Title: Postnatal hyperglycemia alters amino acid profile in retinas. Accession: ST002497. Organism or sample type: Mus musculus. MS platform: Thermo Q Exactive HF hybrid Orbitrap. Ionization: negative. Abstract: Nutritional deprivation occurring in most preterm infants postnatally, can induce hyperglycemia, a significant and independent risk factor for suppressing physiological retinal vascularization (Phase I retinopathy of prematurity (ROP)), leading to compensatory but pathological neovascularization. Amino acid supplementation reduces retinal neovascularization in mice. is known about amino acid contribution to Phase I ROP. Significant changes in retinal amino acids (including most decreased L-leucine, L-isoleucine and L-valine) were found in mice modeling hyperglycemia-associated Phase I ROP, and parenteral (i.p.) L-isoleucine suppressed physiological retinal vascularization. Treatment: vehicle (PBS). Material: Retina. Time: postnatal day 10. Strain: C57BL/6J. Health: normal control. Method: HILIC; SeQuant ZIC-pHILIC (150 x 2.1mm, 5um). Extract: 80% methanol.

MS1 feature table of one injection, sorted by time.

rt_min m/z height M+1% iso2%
6.02 133.0146 8.0e4 - -
6.02 305.9772 4.7e4 - -
6.02 287.0137 2.9e4 - -
6.02 218.0435 2.6e4 - -
6.04 71.0126 4.9e4 - -
6.04 155.0008 2.4e4 - -
6.04 215.9940 2.4e4 - -
6.04 391.1039 2.2e4 - -
6.04 373.1047 2.0e4 - -
6.07 351.1228 1.5e4 - -
6.09 437.2136 1.1e5 19 -
6.09 281.0986 5.7e4 14 -
6.11 189.0031 6.3e4 - -
6.11 146.0810 4.5e4 - -
6.11 322.0766 2.7e4 - -
6.11 219.0998 1.7e4 - -
6.13 131.0351 1.1e5 - -
6.13 309.1121 8.2e4 13 -
6.13 346.0491 2.5e4 - -
6.13 343.1177 2.5e4 - -
6.13 161.0080 1.9e4 - -
6.15 274.1115 9.4e4 16 -
6.15 262.0668 7.6e4 - -
6.15 392.0684 5.7e4 - -
6.15 210.9852 1.8e4 - -
6.15 368.0312 1.7e4 - -
6.15 459.1957 1.6e4 - -
6.17 137.0344 7.0e4 - -
6.17 110.9567 5.4e4 - -
6.19 129.0181 1.3e5 - -
6.19 134.9719 2.2e4 - -
6.19 232.9240 1.9e4 - -
6.22 269.0775 2.0e4 - -
6.24 228.9311 7.2e4 - -
6.24 350.0505 4.7e4 - -
6.24 196.1333 3.2e4 - -
6.24 156.9419 2.4e4 - -
6.24 173.9564 2.3e4 - -
6.24 294.9031 2.1e4 - -
6.24 352.0476 1.7e4 - -
6.26 302.0644 1.4e5 9 32
6.26 353.0389 4.4e4 - -
6.26 218.0078 4.0e4 - -
6.26 167.9306 3.4e4 - -
6.26 161.9678 3.1e4 - -
6.26 324.0462 2.1e4 - -
6.31 334.8962 3.9e4 - -
6.31 298.9131 1.8e4 - -
6.33 187.9989 4.6e4 - -
6.33 94.9964 2.0e4 - -
6.33 227.9916 2.0e4 - -
6.33 124.9424 1.7e4 - -
6.33 336.8931 1.5e4 - -
6.35 192.8906 8.4e4 - -
6.35 122.9454 4.8e4 - -
6.35 148.0062 4.4e4 - -
6.35 228.9102 3.4e4 - -
6.35 117.0545 3.0e4 - -
6.35 84.9357 2.8e4 - -
6.35 257.9184 2.0e4 - -
6.38 82.9663 8.6e4 - -
6.38 82.9391 7.7e4 - -
6.38 88.0392 6.3e4 - -
6.38 271.9609 5.4e4 - -
6.38 168.0126 4.2e4 - -
6.38 84.9638 3.3e4 - -
6.38 190.0169 3.0e4 - -
6.38 119.9935 2.4e4 - -
6.38 206.9281 2.1e4 - -
6.38 166.9354 1.6e4 - -
6.40 131.0350 1.5e5 - -
6.40 133.0507 1.3e5 - -
6.40 157.0508 8.2e4 - -
6.40 147.0664 6.2e4 - -
6.40 164.0566 6.0e4 - -
6.40 190.0720 3.8e4 - -
6.40 144.9533 3.2e4 - -
6.40 272.9651 2.4e4 - -
6.40 251.0780 2.3e4 - -
6.40 273.9579 1.7e4 - -
6.42 184.0619 2.9e4 - -
6.42 106.0205 2.8e4 - -
6.42 121.0282 2.6e4 - -
6.42 106.0599 2.5e4 - -
6.42 203.0316 1.9e4 - -
6.45 256.9700 3.7e4 - -
6.45 370.9872 3.3e4 - -
6.45 327.1315 3.2e4 - -
6.45 84.9570 3.1e4 - -
6.47 105.9347 1.4e5 - -
6.47 349.0052 7.3e4 - -
6.47 371.0081 3.6e4 - -
6.47 351.0023 2.6e4 - -
6.47 204.0326 2.5e4 - -
6.49 82.9393 7.4e4 - -
6.49 203.8335 1.6e4 - -
6.52 125.8990 5.4e4 - -
6.52 328.0208 4.4e4 - -
6.52 142.0497 1.6e4 - -
6.52 278.1239 1.6e4 - -
